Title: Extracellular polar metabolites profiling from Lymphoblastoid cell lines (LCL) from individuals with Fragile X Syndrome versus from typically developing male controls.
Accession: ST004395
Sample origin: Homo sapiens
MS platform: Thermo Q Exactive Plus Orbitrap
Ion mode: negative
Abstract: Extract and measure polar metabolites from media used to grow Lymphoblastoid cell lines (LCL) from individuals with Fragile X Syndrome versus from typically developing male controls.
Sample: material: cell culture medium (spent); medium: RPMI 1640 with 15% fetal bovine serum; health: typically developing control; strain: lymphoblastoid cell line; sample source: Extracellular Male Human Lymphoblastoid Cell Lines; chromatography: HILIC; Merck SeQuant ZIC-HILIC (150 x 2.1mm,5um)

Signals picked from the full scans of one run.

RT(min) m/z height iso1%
13.28 214.073 9.6e4 -
13.28 94.003 8.4e4 -
13.28 158.035 6.0e4 -
13.28 156.056 5.3e4 -
13.28 162.078 5.1e4 -
13.30 117.927 3.2e5 -
13.30 96.976 1.3e5 -
13.30 235.079 1.1e5 -
13.30 183.067 6.2e4 -
13.30 199.062 5.7e4 -
13.30 132.019 4.9e4 -
13.38 117.927 3.5e5 -
13.42 96.976 1.3e5 -
13.45 117.927 3.8e5 -
13.45 98.023 3.5e5 -
13.45 199.073 4.6e4 -
13.52 112.936 1.0e5 -
13.57 117.927 3.5e5 -
13.57 98.023 3.1e5 -
13.57 74.992 2.9e5 -
13.62 187.119 1.4e5 -
13.69 80.964 4.6e5 -
13.69 91.029 3.1e5 -
13.69 82.028 2.9e5 -
13.69 136.051 2.7e5 -
13.69 96.976 1.5e5 -
13.69 94.003 5.8e4 -
13.69 118.950 4.9e4 -
13.69 117.020 4.6e4 -
13.69 110.071 4.6e4 -
13.74 91.021 2.3e5 -
13.84 129.091 2.1e5 -
13.84 74.023 1.7e5 -
13.86 91.029 2.9e5 -
13.91 96.976 1.5e5 -
13.96 74.992 3.2e5 -
13.96 114.933 1.8e5 -
13.98 136.051 3.2e5 -
13.98 136.948 6.6e4 -
13.98 211.073 5.3e4 -
13.98 155.035 4.8e4 -
14.06 136.051 4.5e5 -
14.06 92.024 4.3e5 -
14.06 98.023 4.2e5 -
14.06 117.927 4.0e5 -
14.06 82.028 3.5e5 -
14.06 82.040 2.8e5 -
14.06 108.019 2.7e5 -
14.06 150.066 2.5e5 -
14.06 91.021 2.4e5 -
14.06 160.051 2.1e5 -
14.06 177.077 1.7e5 -
14.06 164.046 1.6e5 -
14.06 94.003 1.5e5 -
14.06 117.020 1.4e5 -
14.06 158.046 1.2e5 -
14.06 135.030 1.1e5 -
14.06 200.057 9.8e4 -
14.06 160.062 9.7e4 -
14.06 159.030 9.4e4 -
14.06 205.072 9.2e4 -
14.06 193.072 9.0e4 -
14.06 147.030 8.7e4 -
14.06 134.071 8.4e4 -
14.06 146.054 8.3e4 -
14.06 133.059 8.3e4 -
14.06 176.046 8.2e4 -
14.06 162.078 8.0e4 -
14.06 203.093 7.4e4 -
14.06 199.062 7.4e4 -
14.06 176.057 6.7e4 -
14.06 217.073 6.6e4 -
14.06 149.035 6.6e4 -
14.06 135.019 6.5e4 -
14.06 151.061 6.4e4 -
14.06 226.073 6.4e4 -
14.06 142.040 6.3e4 -
14.06 169.051 6.3e4 -
14.06 177.041 6.3e4 -
14.06 203.057 6.2e4 -
14.06 241.084 6.2e4 -
14.06 104.024 6.2e4 -
14.06 243.100 6.1e4 -
14.06 232.084 5.3e4 -
14.06 212.057 5.2e4 -
14.06 180.077 5.1e4 -
14.06 242.104 4.9e4 -
14.06 144.019 4.9e4 -
14.06 176.082 4.9e4 -
14.11 134.894 3.0e5 -
14.13 150.066 1.9e5 -
14.13 225.089 9.3e4 -
14.13 156.056 8.8e4 -
14.13 230.104 5.8e4 -
14.13 229.084 5.7e4 -
14.13 158.071 5.6e4 -
14.15 96.976 1.5e5 -
14.18 117.927 3.5e5 -
14.23 91.029 3.9e5 5
14.25 90.932 2.0e5 -
14.28 117.927 3.4e5 -
14.37 117.927 3.5e5 -
14.37 114.933 1.7e5 -
14.40 91.029 4.4e5 -
14.45 143.107 3.4e5 -
14.45 94.992 2.2e5 -
14.47 98.023 4.1e5 -
14.47 74.992 3.2e5 -
14.47 150.066 1.9e5 -
14.47 181.071 9.9e4 -
14.47 125.023 6.4e4 -
14.47 190.062 4.6e4 -
14.50 118.040 4.7e5 -
14.50 119.024 2.1e5 -
14.50 172.062 2.1e5 -
14.50 198.078 1.8e5 -
14.50 133.040 1.7e5 -
14.50 96.976 1.4e5 -
14.50 190.073 1.3e5 -
14.50 158.046 1.2e5 -
14.50 210.078 1.2e5 -
14.50 228.089 1.2e5 -
14.50 147.030 1.0e5 -
14.50 188.057 1.0e5 -
14.50 158.035 9.9e4 -
14.50 225.089 9.4e4 -
14.50 213.089 9.2e4 -
14.50 196.062 9.2e4 -
14.50 89.013 9.0e4 -
14.50 183.067 8.8e4 -
14.50 156.056 7.8e4 -
14.50 212.094 7.8e4 -
14.50 226.073 7.3e4 -
14.50 199.062 7.3e4 -
14.50 193.072 6.7e4 -
14.50 142.040 6.7e4 -
14.50 174.078 6.6e4 -
14.50 172.051 6.5e4 -
14.50 211.073 6.5e4 -
14.50 203.093 6.5e4 -
14.50 165.077 6.5e4 -
14.50 169.051 6.3e4 -
14.50 241.084 6.2e4 -
14.50 203.057 6.0e4 -
14.50 170.046 5.9e4 -
14.50 132.019 5.9e4 -
14.50 149.035 5.8e4 -
14.50 243.100 5.8e4 -
14.50 199.073 5.6e4 -
14.50 220.083 5.5e4 -
14.50 143.035 5.5e4 -
14.50 229.084 5.5e4 -
14.50 230.104 5.5e4 -
14.50 237.089 5.2e4 -
14.50 182.046 5.0e4 -
14.50 147.055 5.0e4 -
14.50 240.089 4.8e4 -
14.50 232.084 4.7e4 -
14.50 177.041 4.6e4 -
14.57 117.927 4.1e5 -
14.57 91.021 2.6e5 -
14.64 117.927 3.9e5 -
14.69 96.976 1.5e5 -
14.69 176.941 7.2e4 -
14.72 134.894 2.8e5 -
14.79 82.028 2.8e5 -
14.79 94.003 1.1e5 -
14.79 160.062 9.5e4 -
14.79 117.020 9.1e4 -
14.81 98.023 4.4e5 -
14.81 91.029 4.3e5 5
14.81 199.073 5.5e4 -
14.84 134.894 3.3e5 -
14.86 200.093 6.9e4 -
14.86 240.089 5.1e4 -
14.89 214.073 1.1e5 -
14.89 177.041 5.9e4 -
14.89 191.093 5.6e4 -
14.89 135.894 4.9e4 -
14.89 180.077 4.6e4 -
14.91 108.019 2.8e5 -
14.91 150.066 2.3e5 -
14.91 147.030 7.8e4 -
14.91 98.035 7.7e4 -
14.91 137.046 7.5e4 -
14.91 169.051 7.5e4 -
14.91 226.073 6.6e4 -
14.91 104.024 6.1e4 -
14.91 151.062 6.1e4 -
14.91 162.030 5.8e4 -
14.91 84.019 5.4e4 -
14.91 158.071 5.4e4 -
14.91 182.046 5.2e4 -
14.91 237.089 4.8e4 -
14.98 143.107 3.4e5 -
15.08 172.976 6.5e4 -
15.08 238.948 5.3e4 -
15.13 91.029 4.0e5 -
15.13 134.894 2.7e5 -
15.13 117.020 8.9e4 -
